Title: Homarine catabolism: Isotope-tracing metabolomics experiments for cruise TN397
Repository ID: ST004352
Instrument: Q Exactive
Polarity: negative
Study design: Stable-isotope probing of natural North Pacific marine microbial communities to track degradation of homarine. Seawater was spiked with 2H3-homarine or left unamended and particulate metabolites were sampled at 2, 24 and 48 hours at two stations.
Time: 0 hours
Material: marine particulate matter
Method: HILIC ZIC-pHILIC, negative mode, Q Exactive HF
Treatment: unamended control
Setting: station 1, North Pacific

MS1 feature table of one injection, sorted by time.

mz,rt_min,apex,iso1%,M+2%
108.0192,15.37,4.1e5,-,-
147.0667,15.37,3.7e5,-,-
162.0665,15.37,2.8e5,-,-
119.0240,15.37,2.1e5,-,-
134.0714,15.37,1.8e5,-,-
120.0192,15.37,1.7e5,-,-
184.0623,15.37,1.3e5,-,-
216.0888,15.37,1.2e5,-,-
176.0459,15.37,9.3e4,-,-
183.0670,15.37,8.5e4,-,-
179.0569,15.37,8.3e4,-,-
193.0726,15.37,7.0e4,-,-
162.0301,15.37,6.6e4,-,-
123.0302,15.37,5.7e4,-,-
211.9122,15.37,5.1e4,-,-
61.0017,15.38,3.6e5,-,-
89.0133,15.38,2.3e5,-,-
172.0622,15.38,1.9e5,-,-
158.0464,15.38,1.3e5,-,-
161.0825,15.38,1.3e5,-,-
142.0401,15.38,1.1e5,-,-
210.0783,15.38,8.5e4,-,-
68.0242,15.38,7.4e4,-,-
196.0624,15.38,6.7e4,-,-
158.0351,15.38,6.5e4,-,-
182.0466,15.38,5.4e4,-,-
108.0322,15.38,5.3e4,-,-
203.0570,15.38,4.3e4,-,-
61.0043,15.40,1.1e5,-,-
92.0324,15.40,9.9e4,-,-
99.0553,15.40,4.1e4,-,-
186.0779,15.41,2.6e5,-,-
189.0777,15.41,2.4e5,-,-
116.9275,15.41,2.2e5,-,-
110.0430,15.41,1.9e5,-,-
108.0556,15.41,1.8e5,-,-
161.0461,15.41,1.7e5,-,-
190.0729,15.41,1.6e5,-,-
156.0558,15.41,1.1e5,-,-
119.0352,15.41,9.9e4,-,-
117.0447,15.41,9.6e4,-,-
188.0572,15.41,9.3e4,-,-
191.0932,15.41,8.8e4,-,-
147.0303,15.41,8.5e4,-,-
225.0891,15.41,8.0e4,-,-
92.0130,15.41,7.8e4,-,-
228.0888,15.41,7.6e4,-,-
177.0410,15.41,7.0e4,-,-
147.0554,15.41,6.9e4,-,-
154.0613,15.41,6.9e4,-,-
211.0735,15.41,6.7e4,-,-
96.0192,15.41,6.1e4,-,-
167.0568,15.41,5.4e4,-,-
121.0590,15.41,5.4e4,-,-
122.0713,15.41,5.2e4,-,-
100.9981,15.41,4.8e4,-,-
112.0029,15.41,4.6e4,-,-
84.0443,15.41,4.5e4,-,-
229.0840,15.41,4.4e4,-,-
160.0620,15.43,1.3e5,-,-
200.0937,15.43,9.1e4,-,-
169.0512,15.43,7.2e4,-,-
115.0502,15.43,5.5e4,-,-
85.0395,15.43,4.8e4,-,-
133.0509,15.44,5.0e5,-,-
171.0669,15.44,4.6e5,-,-
121.0397,15.44,3.3e5,-,-
173.0462,15.44,1.9e5,-,-
73.0157,15.44,1.7e5,-,-
133.0397,15.44,1.7e5,-,-
146.0351,15.44,1.7e5,-,-
117.0198,15.44,1.4e5,-,-
119.0604,15.44,1.2e5,-,-
185.0825,15.44,1.0e5,-,-
162.0777,15.44,1.0e5,-,-
158.0715,15.44,9.9e4,-,-
201.0777,15.44,9.6e4,-,-
159.0304,15.44,9.5e4,-,-
203.0934,15.44,7.3e4,-,-
126.0186,15.44,5.7e4,-,-
199.0734,15.44,5.6e4,-,-
165.0408,15.44,5.0e4,-,-
61.0430,15.44,4.8e4,-,-
123.0665,15.44,4.4e4,-,-
157.0512,15.46,4.5e5,-,-
144.0558,15.46,2.0e5,-,-
176.0822,15.46,6.4e4,-,-
108.0444,15.46,6.2e4,-,-
243.0998,15.46,5.0e4,-,-
127.0139,15.46,4.4e4,-,-
191.0569,15.49,8.2e4,-,-
213.0889,15.49,7.4e4,-,-
189.0403,15.49,6.9e4,-,-
85.0031,15.49,6.1e4,-,-
61.0053,15.49,5.7e4,-,-
141.0296,15.49,5.2e4,-,-
141.0659,15.49,5.2e4,-,-
159.0668,15.51,4.3e5,-,-
149.0460,15.51,3.0e5,-,-
111.0189,15.51,2.7e5,-,-
140.0456,15.51,1.7e5,-,-
173.0825,15.51,1.6e5,-,-
166.0615,15.51,1.5e5,-,-
143.0355,15.51,1.1e5,-,-
137.0459,15.51,1.0e5,-,-
115.0138,15.51,7.5e4,-,-
109.0033,15.51,7.3e4,-,-
135.0190,15.51,7.0e4,-,-
137.0540,15.51,5.6e4,-,-
93.0447,15.51,5.5e4,-,-
112.0505,15.51,5.4e4,-,-
61.9981,15.52,1.1e5,-,-
237.1241,15.52,4.9e4,-,-
165.0187,15.52,4.0e4,-,-
125.0710,15.54,4.9e4,-,-
164.0652,15.54,4.7e4,-,-
214.0804,15.55,1.0e5,-,-
93.0002,15.62,5.1e4,-,-
240.8708,15.65,5.9e4,-,-
136.9391,15.67,3.9e5,-,-
175.0242,15.68,2.8e5,-,-
237.8709,15.68,5.3e4,-,-
225.0891,15.70,4.6e4,-,-
122.0349,15.71,3.2e5,-,-
61.0270,15.71,7.9e4,-,-
76.9688,15.73,1.4e5,-,-
171.1383,15.75,5.7e4,-,-
156.0559,15.75,5.1e4,-,-
234.8720,15.76,4.2e4,-,-
113.0233,15.78,4.6e4,-,-
158.0715,15.79,5.3e4,-,-
165.0186,15.81,4.5e4,-,-
61.9981,15.83,9.6e4,-,-
238.8700,15.83,5.5e4,-,-
61.0074,15.83,4.1e4,-,-
176.9319,15.84,8.8e4,-,-
210.9079,15.87,7.7e4,-,-
211.9118,15.87,5.6e4,-,-
61.0174,15.89,3.4e5,-,-
61.0045,15.94,6.1e4,-,-
214.0804,15.99,8.8e4,-,-
85.0396,15.99,5.0e4,-,-
166.0536,16.00,1.6e5,-,-
194.9302,16.00,9.2e4,-,-
61.0269,16.00,6.7e4,-,-
97.9720,16.00,4.2e4,-,-
108.0443,16.05,4.3e4,-,-
115.0057,16.05,4.1e4,-,-
61.0043,16.07,5.0e4,-,-
94.9919,16.08,4.0e4,-,-
122.0349,16.12,4.3e5,-,-
205.1594,16.13,4.5e4,-,-
107.0369,16.15,4.5e4,-,-
61.0269,16.16,8.8e4,-,-
68.0242,16.22,6.8e4,-,-
61.0265,16.24,6.5e4,-,-
93.0447,16.24,5.3e4,-,-
93.0195,16.24,4.7e4,-,-
61.0174,16.25,4.6e5,-,-
210.0591,16.25,1.3e5,-,-
97.0283,16.25,4.9e4,-,-
179.0568,16.25,4.6e4,-,-
94.9631,16.25,4.1e4,-,-
122.0349,16.27,4.0e5,-,-
93.0002,16.27,5.9e4,-,-
192.9720,16.27,5.2e4,-,-
76.9868,16.29,3.4e5,-,-
111.0189,16.29,1.9e5,-,-
61.0270,16.29,8.5e4,-,-
159.0303,16.29,5.3e4,-,-
222.9295,16.29,4.2e4,-,-
214.0808,16.30,1.1e5,-,-
93.0276,16.30,5.1e4,-,-
237.1243,16.30,5.1e4,-,-
243.0998,16.30,4.2e4,-,-
196.0623,16.32,4.2e4,-,-
115.0057,16.34,4.3e4,-,-
112.0028,16.34,4.1e4,-,-
283.2644,16.35,9.7e4,-,-
126.0298,16.38,6.3e4,-,-
80.0107,16.38,4.8e4,-,-
96.0193,16.40,4.2e4,-,-
214.0803,16.41,9.5e4,-,-
122.0713,16.41,4.5e4,-,-
164.9386,16.41,4.3e4,-,-
180.9574,16.43,4.1e4,-,-
112.9982,16.46,1.4e5,-,-
149.0541,16.46,4.7e4,-,-
213.0737,16.48,1.1e5,-,-
225.0890,16.48,6.2e4,-,-
95.0603,16.48,6.0e4,-,-
158.0715,16.48,5.4e4,-,-
98.9731,16.48,5.1e4,-,-
237.1242,16.48,4.6e4,-,-
134.8936,16.51,4.7e5,-,-
98.9548,16.51,3.0e5,-,-
80.9157,16.51,2.4e5,-,-
136.8907,16.51,1.8e5,-,-
135.0667,16.51,1.2e5,-,-
143.0354,16.51,6.1e4,-,-
205.0727,16.51,6.1e4,-,-
196.0624,16.51,5.9e4,-,-
164.0651,16.51,5.2e4,-,-
158.0350,16.51,5.0e4,-,-
93.0195,16.51,5.0e4,-,-
199.0734,16.51,4.7e4,-,-
200.0574,16.51,4.2e4,-,-
205.1594,16.54,5.7e4,-,-
149.0346,16.54,4.0e4,-,-
99.0076,16.55,4.3e4,-,-
211.9120,16.57,4.1e4,-,-
84.0443,16.58,5.8e4,-,-
61.0011,16.60,3.7e5,-,-
214.0806,16.60,8.8e4,-,-
61.0270,16.62,8.9e4,-,-
117.0199,16.62,4.9e4,-,-
135.0190,16.62,4.4e4,-,-
141.0296,16.63,4.8e4,-,-
108.0444,16.63,4.7e4,-,-
188.0572,16.68,6.8e4,-,-
180.0772,16.69,5.2e4,-,-
214.0812,16.71,8.9e4,-,-
149.9618,16.71,4.9e4,-,-
61.0271,16.72,9.4e4,-,-
204.0886,16.72,4.5e4,-,-
117.0448,16.74,5.5e4,-,-
172.9572,16.74,4.7e4,-,-
196.0623,16.74,4.6e4,-,-
61.0041,16.75,6.0e4,-,-
176.9318,16.75,4.2e4,-,-
98.9547,16.77,2.1e5,-,-
136.8906,16.77,1.2e5,-,-
176.0459,16.77,4.8e4,-,-
210.9078,16.77,4.7e4,-,-
119.0353,16.77,4.5e4,-,-
115.0026,16.77,4.2e4,-,-
122.0349,16.79,5.0e5,-,-
76.9868,16.79,3.5e5,-,-
143.0354,16.79,4.4e4,-,-
61.0174,16.80,2.8e5,-,-
97.0032,16.88,5.3e4,-,-
109.9409,16.94,5.0e4,-,-
155.0354,16.94,4.6e4,-,-
168.0771,16.94,4.4e4,-,-
243.0997,16.94,4.1e4,-,-
199.0621,16.94,4.0e4,-,-
61.0269,16.96,7.6e4,-,-
205.0727,16.96,5.0e4,-,-
177.0410,16.96,4.1e4,-,-
61.0042,16.97,7.7e4,-,-
192.9719,16.97,6.4e4,-,-
148.0620,16.97,5.7e4,-,-
196.0624,16.97,4.6e4,-,-
137.0540,16.97,4.5e4,-,-
61.0099,16.99,4.9e4,-,-
93.0276,17.01,4.1e4,-,-
141.0296,17.07,5.7e4,-,-
85.0032,17.09,5.6e4,-,-
125.0710,17.09,4.4e4,-,-
194.9054,17.10,1.5e5,-,-
119.0240,17.10,1.5e5,-,-
93.0002,17.10,4.9e4,-,-
114.9330,17.12,7.5e4,-,-
99.9247,17.12,7.1e4,-,-
117.9276,17.13,1.6e5,-,-
76.9868,17.16,3.9e5,-,-
119.0353,17.16,5.6e4,-,-
95.9790,17.18,1.4e5,-,-
213.0737,17.18,8.2e4,-,-
159.0303,17.18,5.0e4,-,-
117.0910,17.18,4.0e4,-,-
105.0447,17.20,4.9e5,-,-
122.0349,17.20,4.6e5,-,-
144.0558,17.20,1.5e5,-,-
61.0038,17.20,8.2e4,-,-
200.0574,17.20,5.5e4,-,-
143.0354,17.20,5.2e4,-,-
176.0823,17.20,4.7e4,-,-
214.9334,17.20,4.2e4,-,-
209.0088,17.21,3.3e5,16,-
200.0938,17.21,7.5e4,-,-
94.0399,17.21,7.1e4,-,-
176.0459,17.21,5.0e4,-,-
158.0351,17.21,4.7e4,-,-
176.0571,17.21,4.7e4,-,-
141.0659,17.21,4.5e4,-,-
167.0568,17.21,4.4e4,-,-
61.0166,17.23,4.8e5,-,-
165.0187,17.23,1.1e5,-,-
180.9575,17.23,6.1e4,-,-
225.0892,17.24,7.4e4,-,-
85.0396,17.24,5.2e4,-,-
199.0734,17.24,4.4e4,-,-
272.9243,17.24,4.3e4,-,-
153.0661,17.24,4.0e4,-,-
214.0806,17.26,9.7e4,-,-
210.0782,17.26,7.3e4,-,-
150.9586,17.26,4.9e4,-,-
61.0038,17.29,9.6e4,-,-
141.0296,17.29,4.6e4,-,-
122.0349,17.30,4.0e5,-,-
61.0271,17.30,7.7e4,-,-
117.0199,17.30,6.8e4,-,-
194.9301,17.30,5.8e4,-,-
96.0192,17.32,4.5e4,-,-
97.0032,17.35,5.6e4,-,-
84.0443,17.35,5.4e4,-,-
147.0556,17.35,5.0e4,-,-
125.0710,17.35,4.2e4,-,-
81.0446,17.37,4.8e5,7,-
191.0933,17.37,6.8e4,-,-
137.0540,17.37,4.7e4,-,-
85.0031,17.37,4.3e4,-,-
61.0359,17.38,1.1e5,-,-
97.9720,17.38,4.0e4,-,-
155.0355,17.41,4.8e4,-,-
68.0242,17.43,4.8e4,-,-
153.0298,17.43,4.4e4,-,-
162.0300,17.43,4.4e4,-,-
149.9618,17.44,4.0e4,-,-
115.0057,17.46,5.4e4,-,-
99.9246,17.46,5.0e4,-,-
113.0233,17.47,5.1e4,-,-
118.9258,17.47,4.7e4,-,-
61.0071,17.47,4.1e4,-,-
165.0406,17.51,4.4e4,-,-
167.0568,17.51,4.2e4,-,-
121.0590,17.52,4.5e4,-,-
164.9387,17.54,5.4e4,-,-
149.0347,17.55,5.2e4,-,-
211.9119,17.55,4.4e4,-,-
182.0565,17.55,4.0e4,-,-
188.0572,17.57,6.6e4,-,-
61.0271,17.62,7.7e4,-,-
144.9745,17.62,4.0e4,-,-
112.9362,17.63,9.9e4,-,-
88.9869,17.63,4.7e4,-,-
214.9335,17.65,4.3e4,-,-
115.0291,17.66,7.1e4,-,-
157.0113,17.66,6.9e4,-,-
165.0408,17.66,4.3e4,-,-
108.0443,17.68,5.2e4,-,-
172.0509,17.71,6.2e4,-,-
118.0037,17.71,5.1e4,-,-
158.0715,17.71,5.0e4,-,-
200.0574,17.72,6.3e4,-,-
107.0369,17.72,6.3e4,-,-
199.0619,17.72,4.6e4,-,-
155.0355,17.72,4.5e4,-,-
61.0048,17.74,6.3e4,-,-
211.9121,17.74,4.8e4,-,-
93.0002,17.75,6.2e4,-,-
97.0032,17.75,6.0e4,-,-
149.0348,17.75,4.4e4,-,-
158.0351,17.75,4.4e4,-,-
119.0240,17.77,1.8e5,-,-
117.0199,17.77,6.1e4,-,-
137.0540,17.77,5.7e4,-,-
212.2396,17.77,4.4e4,-,-
122.0349,17.79,5.1e5,-,-
66.0085,17.79,3.8e5,-,-
165.0775,17.79,7.9e4,-,-
154.0613,17.79,6.4e4,-,-
96.0444,17.79,5.6e4,-,-
85.0396,17.79,4.8e4,-,-
68.0242,17.79,4.5e4,-,-
61.0013,17.82,3.0e5,-,-
162.0301,17.85,4.6e4,-,-
176.0571,17.86,5.6e4,-,-
185.0825,17.86,5.5e4,-,-
119.0353,17.86,4.9e4,-,-
93.0276,17.89,5.7e4,-,-
149.0541,17.89,5.0e4,-,-
94.9631,17.89,4.9e4,-,-
167.0567,17.89,4.2e4,-,-
122.0349,17.93,4.7e5,6,-
210.0782,17.93,6.2e4,-,-
169.0513,17.93,6.1e4,-,-
205.0727,17.93,4.9e4,-,-
153.0296,17.93,4.8e4,-,-
196.0624,17.93,4.6e4,-,-
119.0604,17.96,8.4e4,-,-
188.0937,17.97,4.5e4,-,-
272.9243,17.99,4.9e4,-,-
115.0057,18.00,6.1e4,-,-
93.0195,18.02,1.3e5,-,-
68.0242,18.02,1.0e5,-,-
112.0142,18.02,9.3e4,-,-
128.0092,18.02,8.1e4,-,-
150.9586,18.02,4.3e4,-,-
212.0167,18.02,4.1e4,-,-
141.0296,18.03,5.3e4,-,-
215.0739,18.05,1.4e5,-,-
171.1383,18.05,7.4e4,-,-
237.1242,18.05,4.9e4,-,-
103.0390,18.05,4.4e4,-,-
228.0697,18.07,7.0e4,-,-
61.0368,18.07,5.6e4,-,-
61.0040,18.08,6.7e4,-,-
188.9539,18.08,5.9e4,-,-
